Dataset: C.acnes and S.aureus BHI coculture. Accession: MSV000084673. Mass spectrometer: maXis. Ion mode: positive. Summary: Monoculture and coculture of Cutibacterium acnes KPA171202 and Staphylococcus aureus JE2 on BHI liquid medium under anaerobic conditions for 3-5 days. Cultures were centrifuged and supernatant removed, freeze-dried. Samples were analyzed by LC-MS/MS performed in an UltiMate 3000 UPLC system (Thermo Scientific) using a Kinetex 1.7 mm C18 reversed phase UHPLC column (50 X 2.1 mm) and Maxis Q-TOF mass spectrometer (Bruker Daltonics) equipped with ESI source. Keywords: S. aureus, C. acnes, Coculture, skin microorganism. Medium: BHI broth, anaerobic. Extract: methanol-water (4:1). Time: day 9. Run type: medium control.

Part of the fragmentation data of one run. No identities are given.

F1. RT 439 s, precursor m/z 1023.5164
Peak	Peak m/z	Height
1	148.0606	2
2	229.1571	5
3	383.2247	2
4	384.2284	3
5	405.2069	3
6	496.2829	4
7	540.1810	4
8	910.4260	5
9	911.4398	2
10	1023.5157	100

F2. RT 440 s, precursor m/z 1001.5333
Peak	Peak m/z	Height
1	136.0738	10
2	229.1528	60
3	244.1271	7
4	245.1252	11
5	286.1768	20
6	383.2278	100
7	384.2314	16
8	472.2415	13
9	627.3493	19
10	628.3413	7

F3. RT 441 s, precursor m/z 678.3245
Peak	Peak m/z	Height
1	183.1508	61
2	211.1431	66
3	229.1518	16
4	230.1149	15
5	258.0508	46
6	325.1281	100
7	326.1315	17
8	326.2026	16
9	332.1497	14
10	353.1231	50

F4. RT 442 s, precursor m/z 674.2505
Peak	Peak m/z	Height
1	157.0985	15
2	183.1479	9
3	185.0917	34
4	229.1521	17
5	235.0928	37
6	244.1288	14
7	314.1354	17
8	325.1276	12
9	332.1445	100
10	333.1489	26

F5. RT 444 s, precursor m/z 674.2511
Peak	Peak m/z	Height
1	148.0593	7
2	157.0978	11
3	183.1469	7
4	185.0924	25
5	215.1376	6
6	229.1534	14
7	235.0927	22
8	314.1325	13
9	332.1459	100
10	333.1497	10

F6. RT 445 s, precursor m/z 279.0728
Peak	Peak m/z	Height
1	106.0412	7
2	134.0328	12
3	162.0295	16
4	164.0446	16
5	180.0397	100
6	181.0376	11
7	187.0638	11
8	208.0356	49
9	219.0617	8
10	233.0683	32

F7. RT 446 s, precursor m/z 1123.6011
Peak	Peak m/z	Height
1	295.1647	58
2	344.1801	85
3	392.2155	66
4	472.2396	35
5	539.2857	100
6	540.2908	37
7	583.3250	53
8	652.3680	97
9	653.3752	29
10	780.4296	33

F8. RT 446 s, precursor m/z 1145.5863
Peak	Peak m/z	Height
1	229.1546	6
2	244.1298	5
3	245.1228	7
4	259.0965	5
5	344.1811	9
6	411.1884	4
7	584.3336	4
8	696.2255	4
9	786.4348	7
10	1145.5847	100

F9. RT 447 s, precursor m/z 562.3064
Peak	Peak m/z	Height
1	199.1059	66
2	217.1311	52
3	227.1028	100
4	245.1259	55
5	295.1655	83
6	342.1791	37
7	344.1812	81
8	358.2096	32
9	455.2670	44
10	472.2964	43

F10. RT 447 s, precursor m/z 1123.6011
Peak	Peak m/z	Height
1	295.1653	53
2	344.1816	64
3	392.2157	45
4	472.2382	32
5	511.2903	32
6	539.2857	100
7	540.2900	30
8	583.3250	38
9	652.3702	77
10	780.4286	29

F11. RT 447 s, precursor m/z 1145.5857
Peak	Peak m/z	Height
1	230.1123	4
2	245.1095	4
3	295.1599	2
4	344.1805	2
5	393.2226	2
6	432.1441	2
7	540.2845	4
8	583.3362	4
9	696.2230	4
10	1145.5862	100

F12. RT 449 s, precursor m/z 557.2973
Peak	Peak m/z	Height
1	129.1052	8
2	147.0743	9
3	195.1158	11
4	244.1369	14
5	245.1252	13
6	263.1404	100
7	295.1655	32
8	303.1361	12
9	360.1933	39
10	361.1972	13

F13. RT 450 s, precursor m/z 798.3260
Peak	Peak m/z	Height
1	136.0775	6
2	229.1527	14
3	230.1121	10
4	244.1318	9
5	459.1864	31
6	460.1854	10
7	556.2002	10
8	574.2161	19
9	575.2172	7
10	798.3293	100

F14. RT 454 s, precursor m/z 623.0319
Peak	Peak m/z	Height
1	393.9706	19
2	413.9778	13
3	415.9715	12
4	455.9878	18
5	475.9931	19
6	477.9888	35
7	540.0056	91
8	541.0063	11
9	558.0166	32
10	623.0314	100

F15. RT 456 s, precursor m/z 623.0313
Peak	Peak m/z	Height
1	393.9710	19
2	413.9768	12
3	415.9718	12
4	455.9881	15
5	475.9937	20
6	477.9889	35
7	540.0049	91
8	541.0070	10
9	558.0155	30
10	623.0309	100

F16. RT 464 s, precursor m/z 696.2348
Peak	Peak m/z	Height
1	183.1500	9
2	215.1366	12
3	229.1518	12
4	244.1303	18
5	324.1518	25
6	453.1949	36
7	454.1941	11
8	567.1876	36
9	622.0272	12
10	696.2318	100

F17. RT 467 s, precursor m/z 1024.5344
Peak	Peak m/z	Height
1	245.1117	57
2	295.1637	70
3	373.1699	34
4	392.2162	83
5	511.2895	37
6	539.2865	100
7	540.2867	23
8	583.3225	46
9	652.3681	66
10	780.4332	23

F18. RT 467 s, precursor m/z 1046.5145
Peak	Peak m/z	Height
1	147.1107	6
2	229.0923	9
3	229.1538	8
4	245.1109	11
5	344.1764	6
6	399.1689	5
7	400.1881	6
8	583.3035	5
9	653.2513	6
10	1046.5139	100

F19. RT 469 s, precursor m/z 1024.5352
Peak	Peak m/z	Height
1	245.1128	46
2	295.1650	58
3	392.2167	64
4	393.2223	22
5	511.2935	32
6	539.2857	100
7	540.2897	30
8	583.3196	29
9	652.3702	48
10	653.3721	25

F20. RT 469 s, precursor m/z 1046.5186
Peak	Peak m/z	Height
1	229.1553	7
2	230.1166	4
3	243.1275	3
4	244.1273	6
5	245.1301	3
6	332.1417	5
7	344.1844	3
8	539.2970	3
9	696.2369	3
10	1046.5186	100

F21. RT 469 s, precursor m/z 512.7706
Peak	Peak m/z	Height
1	120.0784	9
2	217.1348	27
3	229.1565	11
4	243.1338	10
5	245.1153	100
6	295.1655	37
7	342.1816	20
8	358.2135	22
9	455.2719	14
10	486.2685	12

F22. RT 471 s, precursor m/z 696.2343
Peak	Peak m/z	Height
1	136.0738	16
2	203.1020	17
3	229.1567	19
4	306.1443	13
5	325.1528	12
6	453.1986	43
7	454.2036	14
8	567.1929	46
9	622.0211	20
10	696.2322	100

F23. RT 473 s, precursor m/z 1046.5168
Peak	Peak m/z	Height
1	229.1564	2
2	245.1146	5
3	274.0882	1
4	392.2231	1
5	540.2983	2
6	583.3296	1
7	653.3710	1
8	849.4167	1
9	918.5040	1
10	1046.5145	100

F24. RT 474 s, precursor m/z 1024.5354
Peak	Peak m/z	Height
1	245.1134	49
2	295.1649	80
3	392.2180	75
4	455.2669	20
5	511.2914	29
6	539.2856	100
7	540.2865	36
8	583.3244	55
9	652.3715	57
10	780.4282	22

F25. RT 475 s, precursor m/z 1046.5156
Peak	Peak m/z	Height
1	132.1016	1
2	215.1408	2
3	229.1506	2
4	244.1320	2
5	245.1140	3
6	455.2627	1
7	540.2921	1
8	696.2319	1
9	918.4788	1
10	1046.5153	100

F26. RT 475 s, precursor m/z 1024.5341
Peak	Peak m/z	Height
1	245.1135	52
2	295.1639	86
3	314.1869	25
4	392.2165	78
5	511.2909	36
6	539.2848	100
7	540.2883	32
8	583.3192	51
9	652.3663	72
10	653.3717	29

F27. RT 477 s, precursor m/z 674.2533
Peak	Peak m/z	Height
1	116.0686	8
2	157.0940	13
3	183.1508	8
4	185.0920	21
5	229.1524	10
6	235.0949	32
7	244.1294	12
8	245.1146	10
9	332.1447	100
10	333.1481	20

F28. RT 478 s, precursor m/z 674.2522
Peak	Peak m/z	Height
1	147.0747	7
2	157.0953	21
3	185.0907	35
4	215.1391	7
5	229.1513	11
6	235.0940	29
7	244.1287	7
8	263.1324	7
9	332.1442	100
10	333.1433	13

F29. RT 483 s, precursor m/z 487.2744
Peak	Peak m/z	Height
1	100.0769	10
2	201.1221	12
3	229.1017	12
4	239.1715	13
5	240.1759	12
6	241.1492	14
7	259.1068	10
8	267.1731	12
9	285.1799	100
10	286.1804	30

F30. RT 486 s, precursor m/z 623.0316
Peak	Peak m/z	Height
1	331.9528	13
2	393.9712	23
3	413.9752	15
4	415.9729	13
5	455.9857	21
6	475.9932	23
7	477.9894	38
8	540.0054	100
9	558.0173	34
10	623.0316	96

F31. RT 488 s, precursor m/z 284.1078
Peak	Peak m/z	Height
1	121.0632	5
2	152.0586	5
3	167.0611	21
4	185.0706	100
5	186.0727	13
6	213.0651	30
7	214.0649	8
8	222.1124	5
9	238.0938	15
10	282.1244	5

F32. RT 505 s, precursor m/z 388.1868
Peak	Peak m/z	Height
1	120.0781	9
2	130.0630	19
3	156.0773	20
4	171.0145	13
5	183.0899	29
6	184.0739	100
7	185.0779	12
8	188.0684	8
9	229.0992	47
10	230.1038	8

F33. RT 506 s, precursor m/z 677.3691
Peak	Peak m/z	Height
1	183.1496	6
2	199.1060	4
3	215.1358	7
4	229.1447	5
5	230.1581	4
6	244.1313	7
7	295.0941	5
8	347.1490	5
9	515.3145	9
10	677.3726	100

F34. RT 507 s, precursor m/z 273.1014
Peak	Peak m/z	Height
1	125.0670	10
2	140.0487	7
3	167.0606	69
4	168.0654	7
5	170.0541	8
6	185.0715	100
7	186.0738	25
8	229.1343	12
9	231.1217	9
10	273.1005	35

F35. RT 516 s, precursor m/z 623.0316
Peak	Peak m/z	Height
1	331.9537	12
2	393.9706	22
3	413.9768	16
4	415.9724	15
5	455.9883	20
6	475.9944	24
7	477.9884	37
8	540.0054	100
9	558.0162	34
10	623.0317	99

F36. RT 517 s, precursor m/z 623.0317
Peak	Peak m/z	Height
1	331.9541	13
2	393.9706	23
3	413.9757	17
4	415.9732	14
5	455.9864	20
6	475.9940	24
7	477.9884	37
8	540.0059	100
9	558.0164	37
10	623.0307	95

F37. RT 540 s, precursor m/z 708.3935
Peak	Peak m/z	Height
1	147.0760	15
2	169.1344	11
3	197.1294	7
4	227.1217	7
5	241.1554	11
6	244.1285	100
7	245.1311	8
8	322.1305	6
9	325.2714	7
10	366.2034	19

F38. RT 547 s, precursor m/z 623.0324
Peak	Peak m/z	Height
1	393.9708	23
2	413.9769	16
3	415.9722	16
4	455.9869	23
5	475.9940	21
6	477.9893	40
7	540.0062	100
8	541.0079	11
9	558.0162	36
10	623.0322	92

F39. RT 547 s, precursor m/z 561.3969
Peak	Peak m/z	Height
1	136.0547	9
2	229.1509	11
3	245.1309	5
4	282.1077	5
5	282.2771	20
6	310.3129	9
7	311.0766	5
8	340.1856	5
9	559.5222	10
10	561.3995	100

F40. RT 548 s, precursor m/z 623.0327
Peak	Peak m/z	Height
1	331.9535	12
2	393.9708	26
3	413.9764	13
4	415.9730	14
5	455.9867	19
6	475.9938	24
7	477.9895	37
8	540.0071	100
9	558.0173	33
10	623.0321	97

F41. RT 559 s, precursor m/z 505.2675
Peak	Peak m/z	Height
1	120.0601	7
2	123.1154	12
3	124.1125	36
4	136.0522	100
5	138.0478	17
6	183.0926	13
7	184.0778	7
8	188.0695	11
9	229.0962	36
10	230.0981	9

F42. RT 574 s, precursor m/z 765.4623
Peak	Peak m/z	Height
1	133.0850	13
2	261.1302	9
3	309.2800	100
4	310.2817	27
5	393.2098	6
6	437.2381	10
7	481.2657	8
8	525.2961	7
9	525.3863	9
10	765.4578	31

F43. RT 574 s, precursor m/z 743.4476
Peak	Peak m/z	Height
1	133.0851	21
2	244.1301	9
3	265.2507	8
4	283.2610	8
5	299.0641	9
6	309.2784	100
7	310.2809	27
8	481.2619	7
9	525.2883	8
10	743.4446	30

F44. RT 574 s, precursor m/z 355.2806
Peak	Peak m/z	Height
1	97.0539	5
2	119.0512	6
3	123.1163	6
4	133.0647	7
5	142.0854	5
6	148.0787	5
7	161.0947	4
8	176.0633	5
9	182.0761	5
10	355.2805	100

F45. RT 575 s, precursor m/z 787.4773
Peak	Peak m/z	Height
1	177.1089	7
2	217.1060	5
3	287.1516	8
4	309.2779	100
5	310.2829	20
6	375.1959	6
7	437.2322	7
8	481.2607	10
9	525.2823	11
10	787.4728	21

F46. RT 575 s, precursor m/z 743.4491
Peak	Peak m/z	Height
1	133.0874	12
2	177.1141	7
3	261.1286	7
4	265.2516	10
5	305.1572	8
6	309.2770	100
7	310.2839	22
8	437.2306	10
9	741.6094	7
10	743.4487	27

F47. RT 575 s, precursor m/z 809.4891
Peak	Peak m/z	Height
1	133.0839	12
2	177.1133	7
3	261.1303	9
4	265.2520	8
5	283.2613	8
6	309.2787	100
7	310.2813	29
8	349.1879	9
9	409.2439	11
10	809.4844	17

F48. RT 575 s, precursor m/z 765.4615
Peak	Peak m/z	Height
1	133.0841	13
2	177.1142	7
3	265.2540	8
4	309.2785	100
5	310.2793	22
6	437.2350	8
7	525.2895	6
8	765.4636	32

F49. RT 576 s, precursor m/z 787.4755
Peak	Peak m/z	Height
1	132.1013	7
2	133.0845	10
3	177.1118	8
4	261.1280	7
5	305.1582	9
6	309.2789	100
7	310.2798	18
8	437.2421	10
9	525.2881	9
10	787.4783	31

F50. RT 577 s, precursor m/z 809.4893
Peak	Peak m/z	Height
1	133.0845	12
2	177.1092	8
3	178.1142	6
4	305.1573	9
5	309.2778	100
6	310.2831	23
7	409.2448	6
8	481.2662	7
9	525.2905	7
10	809.4828	25

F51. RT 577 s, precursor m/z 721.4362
Peak	Peak m/z	Height
1	177.1087	7
2	217.1041	7
3	244.1278	5
4	305.1564	6
5	309.2778	100
6	310.2834	21
7	393.2092	7
8	419.2274	5
9	481.2613	8
10	721.4377	19

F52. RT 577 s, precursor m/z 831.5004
Peak	Peak m/z	Height
1	133.0844	16
2	177.1106	10
3	305.1596	9
4	309.2772	100
5	310.2825	28
6	353.3066	8
7	393.2128	8
8	481.2604	13
9	525.2762	9
10	831.4987	29

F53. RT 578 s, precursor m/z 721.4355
Peak	Peak m/z	Height
1	133.0856	7
2	177.1145	7
3	217.1005	5
4	305.1581	5
5	309.2784	100
6	310.2840	23
7	349.1810	7
8	437.2302	5
9	481.2595	9
10	721.4368	21

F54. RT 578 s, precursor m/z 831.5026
Peak	Peak m/z	Height
1	133.0845	21
2	261.1352	7
3	265.2510	8
4	305.1517	7
5	309.2792	100
6	310.2823	26
7	349.1869	9
8	481.2617	8
9	829.0213	7
10	831.5070	22

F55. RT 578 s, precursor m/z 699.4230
Peak	Peak m/z	Height
1	133.0836	8
2	155.0691	6
3	247.2436	6
4	265.2526	8
5	309.2777	100
6	310.2826	25
7	349.1761	6
8	378.1642	6
9	696.2932	5
10	699.4190	22

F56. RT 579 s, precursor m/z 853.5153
Peak	Peak m/z	Height
1	133.0835	8
2	177.1109	7
3	219.1234	6
4	287.1492	6
5	309.2784	100
6	310.2798	20
7	481.2612	8
8	525.2899	8
9	643.3420	6
10	853.5134	23

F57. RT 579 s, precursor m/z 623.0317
Peak	Peak m/z	Height
1	331.9542	11
2	393.9696	20
3	413.9765	14
4	415.9716	12
5	455.9854	16
6	475.9935	19
7	477.9885	37
8	540.0052	100
9	558.0169	30
10	623.0316	98

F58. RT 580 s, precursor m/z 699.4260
Peak	Peak m/z	Height
1	132.1028	7
2	133.0889	6
3	265.2551	7
4	309.2788	100
5	310.2837	24
6	311.2888	7
7	393.2024	9
8	437.2383	7
9	481.2731	7
10	699.4241	50

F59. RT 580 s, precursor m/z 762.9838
Peak	Peak m/z	Height
1	133.0854	6
2	177.1077	7
3	244.1286	6
4	265.2527	5
5	305.1565	4
6	309.2783	100
7	310.2807	20
8	393.2115	6
9	437.2351	4
10	481.2622	8

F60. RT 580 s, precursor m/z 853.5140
Peak	Peak m/z	Height
1	133.0830	20
2	229.1514	8
3	239.1483	8
4	305.1552	10
5	309.2776	100
6	310.2800	27
7	437.2315	8
8	481.2573	8
9	525.2973	9
10	853.5123	10

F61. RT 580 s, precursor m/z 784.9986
Peak	Peak m/z	Height
1	131.0703	4
2	133.0870	16
3	177.1076	4
4	261.1348	5
5	305.1582	4
6	307.2634	8
7	309.2779	100
8	310.2834	21
9	349.1859	6
10	783.4907	6

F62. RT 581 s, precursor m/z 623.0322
Peak	Peak m/z	Height
1	331.9543	14
2	393.9709	23
3	413.9779	13
4	415.9731	14
5	455.9874	20
6	475.9932	22
7	477.9895	37
8	540.0062	100
9	558.0168	34
10	623.0325	95

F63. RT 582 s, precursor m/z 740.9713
Peak	Peak m/z	Height
1	133.0860	10
2	177.1124	7
3	261.1325	6
4	265.2521	7
5	287.1475	5
6	307.2634	7
7	309.2779	100
8	310.2815	21
9	437.2400	6
10	739.4636	5

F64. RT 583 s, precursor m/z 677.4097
Peak	Peak m/z	Height
1	132.1027	5
2	177.1113	8
3	244.1238	11
4	255.1202	6
5	309.2807	100
6	310.2834	36
7	331.1734	5
8	663.4501	6
9	675.4033	5
10	677.4142	14

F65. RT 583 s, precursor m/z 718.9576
Peak	Peak m/z	Height
1	133.0864	11
2	177.1112	8
3	265.2581	6
4	309.2796	100
5	310.2818	22

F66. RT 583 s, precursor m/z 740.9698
Peak	Peak m/z	Height
1	133.0842	5
2	261.1283	5
3	265.2578	4
4	305.1525	5
5	307.2617	7
6	308.2675	4
7	309.2785	100
8	310.2816	23
9	481.2621	4
10	739.4654	4

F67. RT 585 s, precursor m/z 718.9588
Peak	Peak m/z	Height
1	133.0852	15
2	177.1096	6
3	265.2552	5
4	309.2778	100
5	310.2812	22
6	327.1975	5
7	393.2100	7

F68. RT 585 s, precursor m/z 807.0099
Peak	Peak m/z	Height
1	133.0905	6
2	177.1102	11
3	261.1256	5
4	305.1588	6
5	309.2779	100
6	310.2823	29
7	331.1815	5
8	335.2959	5
9	437.2278	5
10	481.2587	5

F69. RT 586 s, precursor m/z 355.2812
Peak	Peak m/z	Height
1	119.0520	13
2	137.0635	8
3	152.0445	8
4	195.1139	8
5	239.0745	9
6	308.1684	9
7	309.1428	8
8	312.1779	8
9	353.2564	9
10	355.2820	100

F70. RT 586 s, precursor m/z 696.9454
Peak	Peak m/z	Height
1	135.1117	6
2	177.1117	6
3	265.2540	9
4	305.1600	5
5	307.2625	13
6	308.2668	6
7	309.2782	100
8	310.2787	14
9	419.2291	5
10	695.4374	7

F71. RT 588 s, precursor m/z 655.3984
Peak	Peak m/z	Height
1	237.1116	10
2	244.1313	46
3	245.1122	14
4	245.1370	17
5	309.2793	100
6	310.2821	21
7	311.2112	10
8	323.1539	13
9	365.1278	14
10	566.2596	10

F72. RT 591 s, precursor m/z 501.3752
Peak	Peak m/z	Height
1	130.0663	4
2	156.0778	3
3	183.0911	5
4	184.0741	14
5	188.0713	3
6	229.0976	37
7	230.0990	3
8	240.0448	2
9	461.2720	4
10	501.3747	100

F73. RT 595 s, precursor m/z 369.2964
Peak	Peak m/z	Height
1	153.0680	6
2	168.0988	4
3	229.0634	6
4	279.1305	3
5	300.1110	3
6	322.2046	4
7	324.1709	3
8	349.9865	3
9	367.1481	3
10	369.2970	100

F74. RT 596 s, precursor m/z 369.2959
Peak	Peak m/z	Height
1	95.0630	4
2	146.0671	4
3	163.0005	4
4	182.0499	7
5	229.0614	4
6	234.1127	4
7	279.1681	5
8	323.1580	7
9	324.2216	6
10	369.2962	100

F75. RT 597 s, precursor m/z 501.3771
Peak	Peak m/z	Height
1	130.0632	4
2	183.0881	8
3	184.0741	13
4	185.0771	3
5	188.0695	3
6	199.1060	3
7	229.0966	26
8	230.0992	3
9	461.2750	4
10	501.3747	100

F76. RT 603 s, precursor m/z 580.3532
Peak	Peak m/z	Height
1	99.0469	8
2	132.1018	8
3	282.2839	8
4	283.2795	10
5	305.1719	15
6	309.2783	100
7	310.2804	30
8	322.1346	7
9	354.1018	9
10	577.4019	11

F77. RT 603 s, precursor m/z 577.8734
Peak	Peak m/z	Height
1	132.1016	6
2	187.1024	4
3	229.1537	7
4	247.1269	5
5	309.2777	100
6	310.2820	28
7	391.1953	6
8	437.2390	5
9	575.3604	6

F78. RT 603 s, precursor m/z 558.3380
Peak	Peak m/z	Height
1	181.1256	9
2	283.0320	7
3	309.2794	100
4	310.2789	26
5	331.1791	8
6	360.1895	10
7	435.2236	7
8	517.2809	11
9	555.2029	10
10	558.3352	44

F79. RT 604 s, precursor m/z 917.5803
Peak	Peak m/z	Height
1	143.0718	1
2	177.1119	1
3	199.0935	1
4	309.2774	11
5	310.2791	8
6	311.2852	2
7	312.2798	1
8	362.0663	1
9	914.6306	1
10	917.5814	100

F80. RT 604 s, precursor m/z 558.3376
Peak	Peak m/z	Height
1	99.0423	9
2	111.1147	6
3	229.1174	6
4	295.1194	6
5	297.1102	6
6	309.2785	100
7	310.2832	16
8	311.0901	6
9	435.2128	6
10	558.3389	24

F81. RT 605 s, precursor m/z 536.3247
Peak	Peak m/z	Height
1	256.2620	7
2	281.2956	23
3	282.2777	100
4	283.2810	15
5	284.2940	6
6	299.3061	43
7	300.3070	7
8	309.2781	37
9	310.2819	11
10	536.3298	27

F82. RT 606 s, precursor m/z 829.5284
Peak	Peak m/z	Height
1	309.2787	3
2	310.2817	4
3	311.2864	1
4	829.5295	100

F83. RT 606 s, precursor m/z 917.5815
Peak	Peak m/z	Height
1	133.0853	1
2	309.2788	10
3	310.2843	9
4	311.2826	1
5	917.5803	100

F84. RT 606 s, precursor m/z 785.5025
Peak	Peak m/z	Height
1	309.2798	2
2	310.2825	3
3	311.2845	1
4	785.5016	100

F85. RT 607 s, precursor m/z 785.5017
Peak	Peak m/z	Height
1	309.2778	2
2	310.2830	2
3	311.2805	1
4	785.5012	100

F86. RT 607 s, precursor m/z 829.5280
Peak	Peak m/z	Height
1	133.0868	1
2	283.2628	1
3	309.2792	5
4	310.2812	3
5	311.2877	1
6	829.5276	100

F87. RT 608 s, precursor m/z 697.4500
Peak	Peak m/z	Height
1	229.1497	1
2	282.2841	1
3	283.2694	1
4	309.2765	1
5	310.2799	3
6	311.2889	1
7	327.3368	1
8	565.5677	1
9	695.2951	1
10	697.4496	100

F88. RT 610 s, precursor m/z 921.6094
Peak	Peak m/z	Height
1	133.0828	1
2	309.2774	15
3	310.2810	9
4	311.2829	3
5	917.5784	9
6	918.5906	8
7	919.5854	5
8	921.6127	100

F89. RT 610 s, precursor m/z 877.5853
Peak	Peak m/z	Height
1	133.0859	1
2	309.2777	11
3	310.2803	7
4	311.2817	2
5	873.5529	7
6	873.6228	1
7	874.5528	7
8	875.5674	4
9	877.5841	100

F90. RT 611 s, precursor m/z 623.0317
Peak	Peak m/z	Height
1	393.9713	22
2	413.9751	14
3	415.9735	15
4	455.9869	20
5	475.9933	22
6	477.9898	37
7	540.0065	100
8	541.0071	12
9	558.0173	33
10	623.0326	98

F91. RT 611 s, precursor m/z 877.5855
Peak	Peak m/z	Height
1	133.0875	1
2	309.2782	9
3	310.2813	8
4	311.2845	1
5	873.5608	3
6	874.5560	4
7	875.5595	2
8	877.5841	100

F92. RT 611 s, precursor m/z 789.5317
Peak	Peak m/z	Height
1	309.2789	6
2	310.2815	5
3	311.2857	1
4	785.5034	2
5	786.5026	2
6	787.5089	1
7	789.5318	100

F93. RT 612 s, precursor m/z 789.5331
Peak	Peak m/z	Height
1	309.2779	5
2	310.2818	5
3	311.2858	1
4	785.5010	1
5	786.5063	2
6	787.5083	1
7	789.5327	100

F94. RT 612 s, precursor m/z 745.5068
Peak	Peak m/z	Height
1	309.2777	4
2	310.2815	4
3	311.2836	1
4	741.4728	1
5	742.4781	1
6	743.4847	1
7	745.5060	100

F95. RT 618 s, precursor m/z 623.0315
Peak	Peak m/z	Height
1	331.9530	13
2	393.9707	24
3	413.9759	14
4	415.9719	13
5	455.9873	19
6	475.9934	22
7	477.9891	39
8	540.0057	98
9	558.0177	32
10	623.0307	100

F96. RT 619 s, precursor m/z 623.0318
Peak	Peak m/z	Height
1	393.9692	22
2	413.9758	14
3	415.9729	14
4	455.9870	20
5	475.9930	22
6	477.9896	41
7	540.0059	97
8	541.0068	11
9	558.0155	30
10	623.0317	100

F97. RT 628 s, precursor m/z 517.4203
Peak	Peak m/z	Height
1	95.0842	11
2	131.0864	9
3	132.1015	100
4	163.1482	7
5	173.1332	6
6	181.1552	9
7	193.1608	12
8	199.1941	7
9	228.2054	7
10	515.3905	31

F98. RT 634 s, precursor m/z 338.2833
Peak	Peak m/z	Height
1	128.0492	5
2	134.0971	20
3	209.1355	4
4	230.1407	4
5	252.1780	5
6	267.1964	5
7	294.1226	6
8	295.1285	4
9	336.2209	4
10	338.2835	100

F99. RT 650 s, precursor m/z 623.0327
Peak	Peak m/z	Height
1	393.9704	28
2	413.9765	13
3	415.9760	12
4	455.9888	14
5	475.9918	20
6	477.9900	36
7	540.0068	91
8	541.0062	14
9	558.0157	32
10	623.0306	100

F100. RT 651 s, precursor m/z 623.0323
Peak	Peak m/z	Height
1	331.9539	10
2	393.9716	22
3	413.9792	11
4	415.9740	11
5	455.9891	15
6	475.9942	18
7	477.9920	32
8	540.0080	94
9	558.0168	32
10	623.0334	100
